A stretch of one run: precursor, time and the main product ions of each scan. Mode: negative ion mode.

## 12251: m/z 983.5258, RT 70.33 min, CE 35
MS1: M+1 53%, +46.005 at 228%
437.360 4
457.482 10
525.594 19
597.209 7
615.519 20
733.470 32
751.546 5
837.518 8
879.467 100
923.648 18
941.529 69
965.519 50

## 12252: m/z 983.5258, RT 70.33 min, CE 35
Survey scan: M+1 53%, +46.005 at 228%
437.486 5
457.367 9
525.477 19
597.361 7
615.475 23
616.574 8
733.484 35
734.461 12
751.536 6
837.469 6
879.554 100
880.616 41
897.606 4
923.518 17
924.521 8
941.528 75
942.634 36
965.460 47
966.424 23

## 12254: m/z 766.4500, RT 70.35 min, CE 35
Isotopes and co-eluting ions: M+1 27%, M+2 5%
437.467 16
438.397 8
457.410 37
458.515 9
527.841 6
553.633 7
615.456 100
616.443 41
633.489 6

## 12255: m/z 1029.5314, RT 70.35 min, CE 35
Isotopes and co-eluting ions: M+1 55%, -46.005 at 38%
594.922 12
617.264 100
637.752 40
675.880 64
685.482 60
688.639 22
703.616 11
735.297 91
765.429 74
795.038 33
847.479 20
911.573 54
957.730 63
968.823 82
986.575 80
1012.624 55
1013.447 27

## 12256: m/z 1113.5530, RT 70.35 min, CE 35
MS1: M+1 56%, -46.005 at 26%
879.566 100
1023.750 47
1094.854 60
1096.550 49

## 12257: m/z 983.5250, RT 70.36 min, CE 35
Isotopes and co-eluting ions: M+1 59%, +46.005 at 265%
457.501 11
525.559 23
597.402 7
615.512 19
733.524 39
751.474 5
837.567 4
879.545 100
897.487 5
923.588 19
941.496 91
965.471 54

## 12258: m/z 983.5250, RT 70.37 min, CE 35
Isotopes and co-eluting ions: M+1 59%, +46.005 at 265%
437.291 5
457.361 7
525.490 17
526.478 5
597.464 8
615.484 20
616.461 7
733.515 30
734.414 12
751.594 4
879.478 100
880.496 42
923.555 17
924.601 7
941.501 67
942.553 40
965.464 39
966.534 19

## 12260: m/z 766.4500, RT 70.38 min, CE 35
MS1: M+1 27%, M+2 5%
437.513 11
457.466 32
458.530 17
525.533 8
553.429 9
615.426 100
616.532 38

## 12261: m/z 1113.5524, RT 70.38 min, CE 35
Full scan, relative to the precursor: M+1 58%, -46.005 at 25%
393.197 86
531.690 30
687.869 22
695.849 51
767.136 55
814.865 27
833.448 44
926.454 49
952.026 36
1011.635 18
1020.727 30
1025.621 29
1069.036 79
1094.609 30
1095.303 100

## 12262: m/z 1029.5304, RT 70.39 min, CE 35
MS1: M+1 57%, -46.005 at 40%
317.355 20
407.302 13
609.348 25
653.543 19
712.612 43
713.315 8
765.288 72
766.726 29
785.351 17
848.451 51
865.676 20
870.058 25
875.439 47
941.680 13
944.576 24
970.392 24
979.556 84
983.523 24
986.204 14
987.474 74
1005.159 15
1010.228 22
1012.007 61
1013.372 100
1014.021 7

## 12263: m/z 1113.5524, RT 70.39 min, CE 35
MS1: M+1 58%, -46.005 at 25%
763.309 15
853.788 100
965.770 31
1055.786 17
1070.608 17
1083.758 39
1096.769 33

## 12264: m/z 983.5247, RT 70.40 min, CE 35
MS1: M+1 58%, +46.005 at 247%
525.525 7
526.586 16
527.655 4
597.418 5
598.383 9
615.524 9
616.417 21
617.536 7
733.567 13
734.504 33
735.588 13
838.403 6
879.946 26
880.589 100
881.504 38
898.586 4
924.615 22
925.559 7
941.807 8
942.566 76
943.534 34
966.496 71
967.594 20

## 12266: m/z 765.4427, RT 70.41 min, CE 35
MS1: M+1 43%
437.435 17
438.423 6
455.452 5
457.417 38
458.362 9
497.474 7
525.582 5
553.365 15
615.477 100
616.440 36
633.555 5

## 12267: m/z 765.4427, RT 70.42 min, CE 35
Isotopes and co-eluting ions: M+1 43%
437.383 6
438.486 16
457.465 15
458.444 28
459.395 11
526.571 8
554.574 13
615.489 17
616.431 100
617.481 24
634.477 5

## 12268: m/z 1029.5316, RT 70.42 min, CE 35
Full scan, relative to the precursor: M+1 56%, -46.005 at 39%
416.374 10
427.994 24
527.483 36
537.110 20
558.377 24
598.349 24
633.156 13
655.371 16
660.727 5
665.353 6
671.709 27
678.430 20
717.375 12
739.367 14
765.294 8
766.611 75
788.379 36
840.520 6
849.661 22
858.396 16
861.728 25
881.269 17
911.245 17
920.608 7
927.574 7
933.751 20
969.657 7
972.545 19
987.792 74
995.619 6
1001.716 9
1011.842 24
1012.463 12
1013.250 100

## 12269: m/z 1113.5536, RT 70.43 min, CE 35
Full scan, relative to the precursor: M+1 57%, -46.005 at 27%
587.255 12
613.235 49
673.561 34
886.833 61
908.666 60
966.172 100
983.950 29
1068.586 71
1083.870 20
1095.609 65

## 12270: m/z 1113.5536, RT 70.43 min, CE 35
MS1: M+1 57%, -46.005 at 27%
437.133 6
656.330 18
713.516 9
858.946 30
876.728 8
940.406 4
981.593 59
996.465 100
997.220 21
1095.577 23
1096.750 6
1099.402 51

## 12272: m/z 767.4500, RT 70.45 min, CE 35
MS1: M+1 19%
438.353 9
457.492 15
458.474 29
459.554 8
526.498 6
615.430 18
616.427 100
617.400 32

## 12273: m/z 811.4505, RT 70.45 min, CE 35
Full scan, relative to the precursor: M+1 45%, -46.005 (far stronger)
293.317 18
351.351 50
352.257 10
468.143 50
473.336 8
497.375 6
512.599 15
520.287 15
538.475 29
562.220 22
574.370 8
603.612 6
618.453 9
631.668 14
649.760 16
660.438 10
680.412 9
682.488 34
691.456 15
705.580 15
723.717 17
736.406 52
749.283 13
765.390 41
766.409 98
767.429 100
768.564 8
769.416 6
780.453 82
781.438 33
789.121 6
792.567 59
793.363 34

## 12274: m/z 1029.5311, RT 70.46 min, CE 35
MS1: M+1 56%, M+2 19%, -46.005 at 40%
389.203 23
464.351 13
509.718 26
575.705 21
578.435 29
630.445 16
654.452 34
667.535 40
689.478 12
731.753 36
752.375 23
765.627 53
777.519 38
787.349 26
792.501 29
796.443 22
848.230 22
850.960 62
860.513 28
866.455 22
868.878 20
880.637 57
908.938 53
927.222 66
941.354 23
943.636 86
951.388 12
961.444 42
976.027 81
987.383 84
999.810 18
1000.969 59
1009.467 36
1011.992 52
1013.666 100
1015.714 15

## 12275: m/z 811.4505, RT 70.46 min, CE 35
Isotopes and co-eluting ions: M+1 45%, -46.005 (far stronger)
241.018 7
311.947 16
352.948 14
437.414 40
450.454 9
453.437 6
472.252 8
477.410 9
564.282 15
568.923 10
577.452 7
580.517 13
607.359 17
627.297 8
636.582 24
643.695 15
649.749 8
653.524 20
665.438 6
673.823 17
683.625 18
687.460 8
715.631 22
725.681 21
738.796 7
740.303 10
749.700 25
751.464 11
767.493 100
768.346 75
775.607 38
776.607 8
781.747 18
793.667 65
794.769 17
796.497 6

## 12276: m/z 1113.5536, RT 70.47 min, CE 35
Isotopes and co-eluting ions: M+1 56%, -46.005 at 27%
475.682 21
559.604 22
576.359 28
815.888 40
865.323 30
925.514 19
931.611 60
981.746 56
999.394 28
1009.660 34
1038.747 31
1039.863 23
1067.006 18
1069.751 100
1083.554 10
1095.395 14

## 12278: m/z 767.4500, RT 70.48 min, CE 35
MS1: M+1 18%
437.499 5
438.508 13
457.447 9
458.449 39
459.534 5
468.454 4
526.491 6
554.389 7
572.376 6
615.606 17
616.483 100
617.483 30
634.524 4

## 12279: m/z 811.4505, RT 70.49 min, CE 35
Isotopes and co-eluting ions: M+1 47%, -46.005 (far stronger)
263.134 24
342.239 20
351.069 16
352.173 36
473.687 30
519.628 16
522.453 19
537.616 17
547.469 10
561.391 11
606.310 13
630.420 20
631.700 13
660.825 10
709.718 9
723.385 42
724.067 9
731.613 23
732.945 26
746.821 31
763.484 21
766.578 59
767.738 61
768.418 41
769.829 9
773.045 19
773.736 19
775.307 13
779.302 27
780.580 24
781.647 9
789.589 31
792.601 40
793.412 77
796.135 100
802.088 18

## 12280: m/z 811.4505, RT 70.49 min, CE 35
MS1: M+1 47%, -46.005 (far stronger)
295.336 13
350.988 12
390.329 5
391.323 14
436.512 9
473.565 8
480.693 9
488.788 7
494.420 7
495.512 10
499.796 8
544.320 14
545.301 15
559.507 6
564.183 26
568.278 9
579.410 11
600.503 16
635.721 6
651.625 11
666.405 6
695.874 19
702.239 7
705.320 8
723.991 10
750.019 9
756.392 5
767.461 50
768.387 100
769.245 16
781.471 41
782.680 18
790.734 18
793.455 65
794.314 41
802.382 29

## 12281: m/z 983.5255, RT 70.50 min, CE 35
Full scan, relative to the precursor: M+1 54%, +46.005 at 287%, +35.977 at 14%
458.499 6
525.498 8
526.548 12
598.416 8
615.462 7
616.507 19
733.601 10
734.508 34
735.558 9
879.817 16
880.553 100
881.605 37
924.543 22
925.626 8
942.544 79
943.622 30
966.457 55
967.571 19

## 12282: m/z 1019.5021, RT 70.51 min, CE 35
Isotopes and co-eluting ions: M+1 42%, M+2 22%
621.477 28
931.488 20
977.347 100
1001.050 73

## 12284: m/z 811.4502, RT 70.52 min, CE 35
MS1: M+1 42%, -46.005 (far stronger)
243.167 35
297.356 6
303.984 18
350.985 24
351.999 7
363.093 31
371.216 9
465.488 46
470.190 13
473.354 25
486.197 14
494.565 12
511.823 14
519.543 20
549.477 7
575.158 18
584.433 9
587.460 15
590.140 13
605.476 7
634.326 7
636.660 24
639.795 17
674.585 8
679.569 6
695.329 9
749.250 7
765.284 27
766.645 100
767.785 44
769.434 27
780.334 32
781.583 26
789.545 21
792.647 37
793.338 54

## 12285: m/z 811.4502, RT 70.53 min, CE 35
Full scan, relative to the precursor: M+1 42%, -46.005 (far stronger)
241.215 20
326.972 10
452.497 8
457.480 9
467.207 11
479.220 10
510.148 20
560.183 9
582.555 8
583.658 23
602.731 23
631.732 29
635.544 21
650.605 12
661.544 17
662.537 21
671.640 9
687.659 25
692.439 14
697.605 15
719.440 10
731.649 25
737.812 10
740.515 8
767.593 30
768.580 100
769.308 14
776.388 17
780.057 30
781.924 10
782.721 38
793.669 11
794.546 20
795.267 9
796.987 61
806.466 10

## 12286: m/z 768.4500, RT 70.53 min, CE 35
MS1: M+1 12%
437.401 4
438.472 10
439.448 11
457.551 14
458.439 19
459.449 23
460.423 13
499.487 8
500.536 5
527.459 5
553.875 5
554.535 7
555.542 6
615.471 14
616.458 42
617.474 100
618.465 43
635.465 7
723.612 5
750.349 9

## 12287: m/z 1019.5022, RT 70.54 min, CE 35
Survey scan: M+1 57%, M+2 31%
447.029 24
748.765 28
786.710 44
854.350 9
875.334 14
904.911 23
911.737 100
918.679 30
956.565 73
957.540 10
974.484 57
975.642 40
989.434 27

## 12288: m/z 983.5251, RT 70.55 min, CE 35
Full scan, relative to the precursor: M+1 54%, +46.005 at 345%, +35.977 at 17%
458.512 7
525.538 7
526.517 13
598.457 5
615.502 7
616.513 15
733.670 10
734.557 32
735.550 8
838.483 4
879.715 16
880.514 100
881.540 29
924.545 16
925.552 6
942.539 72
943.499 25
966.496 46
967.493 13

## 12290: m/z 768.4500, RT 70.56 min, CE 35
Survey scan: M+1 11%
437.376 4
438.484 9
439.490 10
457.386 17
458.416 23
459.510 26
460.538 5
527.598 6
554.721 6
555.543 9
615.462 11
616.451 28
617.492 100
618.550 24
635.479 10
749.540 4

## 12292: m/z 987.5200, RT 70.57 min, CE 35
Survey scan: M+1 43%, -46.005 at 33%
412.493 6
556.444 4
598.141 12
599.690 7
617.535 5
618.622 6
733.413 7
734.530 20
735.556 11
736.526 21
737.419 7
798.656 5
812.260 5
840.640 7
880.543 17
881.441 31
882.509 75
883.497 48
926.022 4
926.627 18
927.609 6
943.244 20
944.516 100
945.758 33
964.604 4
968.500 45
969.641 16

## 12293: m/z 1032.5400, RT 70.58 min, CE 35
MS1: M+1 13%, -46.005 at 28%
303.896 6
445.676 9
541.351 14
618.553 8
671.340 5
716.472 22
718.484 8
765.544 15
766.723 13
769.143 14
788.811 14
798.473 18
813.440 6
822.545 8
854.563 4
860.716 11
882.481 19
917.837 12
932.208 11
943.049 18
944.588 32
954.030 26
959.334 6
986.191 17
988.209 82
989.089 5
990.929 11
992.408 32
996.352 5
1002.043 19
1002.735 15
1014.492 100

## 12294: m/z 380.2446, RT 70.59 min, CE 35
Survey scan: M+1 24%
311.309 4
350.290 100

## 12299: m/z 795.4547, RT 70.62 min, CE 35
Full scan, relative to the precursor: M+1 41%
289.228 4
337.089 5
409.480 10
437.448 34
455.409 8
457.411 49
469.726 6
499.728 7
500.339 6
509.329 5
525.498 42
553.435 13
571.418 6
586.528 5
597.393 6
609.425 5
613.528 5
615.416 100
619.814 6
633.540 24
635.823 5
707.433 6
708.370 5
714.871 6
732.641 4
749.468 5
750.552 8
751.456 21
777.491 10

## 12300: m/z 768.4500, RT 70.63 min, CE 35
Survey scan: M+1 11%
425.354 4
438.504 11
439.371 6
457.451 9
458.438 20
459.463 30
499.540 5
527.532 7
528.512 5
555.546 10
615.387 13
616.461 25
617.455 100
618.542 22
723.582 10
724.570 5
749.547 5
750.349 5

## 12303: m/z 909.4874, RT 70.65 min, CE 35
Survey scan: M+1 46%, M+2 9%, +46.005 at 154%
391.476 9
407.488 13
423.396 7
435.425 21
453.497 5
455.417 56
477.342 6
523.540 21
551.395 11
569.291 4
595.447 9
613.523 100
701.485 24
719.474 7
745.621 7
763.452 17
847.501 38
865.514 4
891.471 92

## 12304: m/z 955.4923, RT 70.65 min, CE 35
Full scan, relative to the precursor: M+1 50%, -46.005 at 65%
355.257 11
496.167 15
520.484 13
546.547 9
577.448 19
588.371 19
599.410 10
609.252 10
617.957 16
674.369 26
704.315 10
728.378 17
777.334 16
805.409 18
817.562 12
834.589 9
840.535 15
850.622 15
856.571 21
859.666 26
871.117 13
879.994 14
894.365 25
896.611 19
908.687 21
911.648 45
912.711 48
913.505 20
914.384 18
920.739 26
926.944 12
931.886 17
932.867 32
937.524 47
938.401 100
941.932 20

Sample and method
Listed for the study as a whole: food metagenome, blank sample
Acquired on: LTQ-FT (Thermo Fisher Scientific)
This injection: organism: food metagenome; food: Natto
Data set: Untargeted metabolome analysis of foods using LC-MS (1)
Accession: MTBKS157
